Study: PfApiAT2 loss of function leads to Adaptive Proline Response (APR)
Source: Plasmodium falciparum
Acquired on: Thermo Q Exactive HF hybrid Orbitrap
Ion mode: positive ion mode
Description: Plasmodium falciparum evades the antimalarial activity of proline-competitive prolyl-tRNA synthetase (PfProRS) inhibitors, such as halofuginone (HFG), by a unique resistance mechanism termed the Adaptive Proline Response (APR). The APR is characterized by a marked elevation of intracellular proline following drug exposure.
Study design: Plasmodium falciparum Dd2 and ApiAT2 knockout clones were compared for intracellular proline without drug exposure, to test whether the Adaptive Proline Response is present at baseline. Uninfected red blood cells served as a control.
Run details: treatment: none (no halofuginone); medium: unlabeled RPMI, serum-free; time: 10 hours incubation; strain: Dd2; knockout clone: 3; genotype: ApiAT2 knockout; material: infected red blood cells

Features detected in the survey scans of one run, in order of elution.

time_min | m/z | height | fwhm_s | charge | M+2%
14.05 | 796.893 | 1.6e6 | 5 | - | -
14.05 | 721.525 | 1.0e6 | 5 | 1 | -
14.05 | 796.573 | 6.0e5 | 2 | - | -
14.05 | 754.996 | 5.1e5 | 1 | - | -
14.05 | 794.736 | 5.1e5 | 3 | - | -
14.05 | 758.498 | 4.4e5 | 4 | - | -
14.05 | 754.797 | 4.1e5 | 2 | - | -
14.05 | 720.380 | 3.3e5 | 5 | - | -
14.05 | 795.523 | 3.0e5 | 2 | - | -
14.05 | 631.291 | 2.8e5 | 2 | - | -
14.06 | 755.749 | 2.7e5 | 2 | - | -
14.06 | 796.521 | 2.6e5 | 12 | - | -
14.06 | 658.697 | 6.6e5 | 9 | - | -
14.06 | 722.428 | 5.2e5 | 4 | - | -
14.06 | 796.421 | 5.2e5 | 3 | - | -
14.06 | 688.318 | 5.0e5 | 3 | - | -
14.06 | 719.189 | 3.0e5 | 6 | - | -
14.06 | 754.299 | 2.7e5 | 6 | - | -
14.06 | 719.571 | 2.6e5 | 4 | - | -
14.07 | 797.420 | 9.8e5 | 3 | - | -
14.07 | 658.654 | 7.5e5 | 4 | 1 | -
14.07 | 720.761 | 4.3e5 | 2 | - | -
14.07 | 658.478 | 4.3e5 | 3 | - | -
14.07 | 756.596 | 4.1e5 | 12 | - | -
14.07 | 723.333 | 3.1e5 | 2 | 3 | -
14.07 | 795.211 | 2.9e5 | 7 | - | -
14.07 | 795.000 | 2.9e5 | 1 | - | -
14.07 | 687.863 | 2.8e5 | 3 | - | -
14.07 | 756.901 | 2.7e5 | 2 | - | -
14.07 | 688.499 | 1.5e6 | 8 | - | -
14.07 | 688.545 | 1.3e6 | 9 | - | -
14.07 | 798.313 | 6.0e5 | 7 | - | -
14.07 | 798.209 | 4.8e5 | 2 | - | -
14.07 | 794.468 | 3.4e5 | 2 | - | -
14.07 | 719.095 | 3.2e5 | 2 | - | -
14.08 | 721.619 | 5.8e5 | 2 | - | -
14.08 | 796.735 | 3.8e5 | 4 | - | -
14.08 | 756.353 | 3.7e5 | 1 | - | -
14.08 | 754.445 | 3.8e5 | 3 | - | -
14.08 | 759.398 | 3.1e5 | 2 | - | -
14.08 | 720.617 | 3.0e5 | 10 | - | -
14.09 | 688.908 | 2.9e5 | 2 | - | -
14.09 | 758.447 | 6.1e5 | 2 | - | -
14.09 | 755.048 | 5.8e5 | 1 | - | -
14.09 | 797.262 | 2.1e6 | 11 | - | -
14.09 | 756.950 | 3.5e5 | 2 | - | -
14.09 | 798.522 | 3.4e5 | 4 | - | -
14.09 | 793.948 | 2.6e5 | 2 | - | -
14.10 | 721.142 | 1.5e6 | 3 | - | -
14.10 | 797.473 | 8.1e5 | 2 | - | -
14.10 | 794.518 | 4.8e5 | 3 | - | -
14.10 | 796.468 | 4.1e5 | 2 | - | -
14.10 | 687.774 | 3.3e5 | 5 | - | -
14.10 | 720.283 | 2.6e5 | 2 | - | -
14.10 | 758.700 | 2.6e5 | 2 | - | -
14.11 | 756.545 | 6.9e5 | 1 | - | -
14.11 | 758.349 | 5.0e5 | 2 | - | -
14.11 | 794.681 | 3.7e5 | 2 | - | -
14.11 | 794.266 | 3.6e5 | 4 | - | -
14.11 | 722.191 | 2.9e5 | 9 | - | -
14.11 | 720.664 | 3.2e5 | 3 | - | -
14.11 | 799.315 | 2.9e5 | 4 | - | -
14.11 | 756.147 | 2.7e5 | 2 | - | -
14.11 | 797.998 | 2.7e5 | 2 | - | -
14.12 | 688.773 | 7.7e5 | 3 | - | -
14.12 | 758.249 | 4.0e5 | 3 | - | -
14.12 | 686.044 | 3.8e5 | 2 | - | -
14.12 | 793.998 | 3.5e5 | 3 | - | -
14.12 | 797.628 | 2.8e5 | 5 | - | -
14.12 | 757.298 | 3.0e6 | 16 | - | -
14.12 | 798.155 | 5.6e5 | 4 | - | -
14.12 | 658.566 | 5.3e5 | 3 | - | -
14.12 | 721.666 | 3.2e5 | 2 | 3 | -
14.12 | 799.208 | 3.1e5 | 2 | - | -
14.13 | 688.636 | 1.5e6 | 3 | - | -
14.13 | 722.333 | 5.4e5 | 5 | - | -
14.13 | 759.298 | 5.1e5 | 1 | - | -
14.13 | 722.285 | 4.1e5 | 5 | - | -
14.13 | 796.416 | 3.2e5 | 2 | - | -
14.13 | 795.631 | 2.7e5 | 5 | - | -
14.13 | 759.347 | 2.7e5 | 5 | - | -
14.13 | 718.425 | 2.6e5 | 6 | - | -
14.13 | 719.187 | 3.3e5 | 2 | - | -
14.14 | 756.048 | 3.0e5 | 3 | - | -
14.14 | 758.047 | 2.6e5 | 4 | - | -
14.14 | 792.366 | 2.5e5 | 2 | - | -
14.14 | 758.299 | 5.1e5 | 3 | - | -
14.15 | 756.449 | 7.6e5 | 2 | - | -
14.15 | 688.410 | 6.1e5 | 3 | - | -
14.15 | 797.472 | 5.1e5 | 7 | - | -
14.15 | 797.524 | 4.2e5 | 3 | - | -
14.15 | 658.872 | 3.8e5 | 2 | - | -
14.15 | 720.282 | 2.6e5 | 3 | - | -
14.16 | 658.610 | 7.8e5 | 2 | - | -
14.16 | 758.750 | 4.3e5 | 2 | - | -
14.16 | 658.523 | 3.9e5 | 2 | - | -
14.16 | 794.050 | 3.3e5 | 5 | - | -
14.16 | 658.436 | 3.1e5 | 5 | - | -
14.16 | 688.271 | 2.8e5 | 3 | - | -
14.16 | 798.102 | 4.7e5 | 2 | - | -
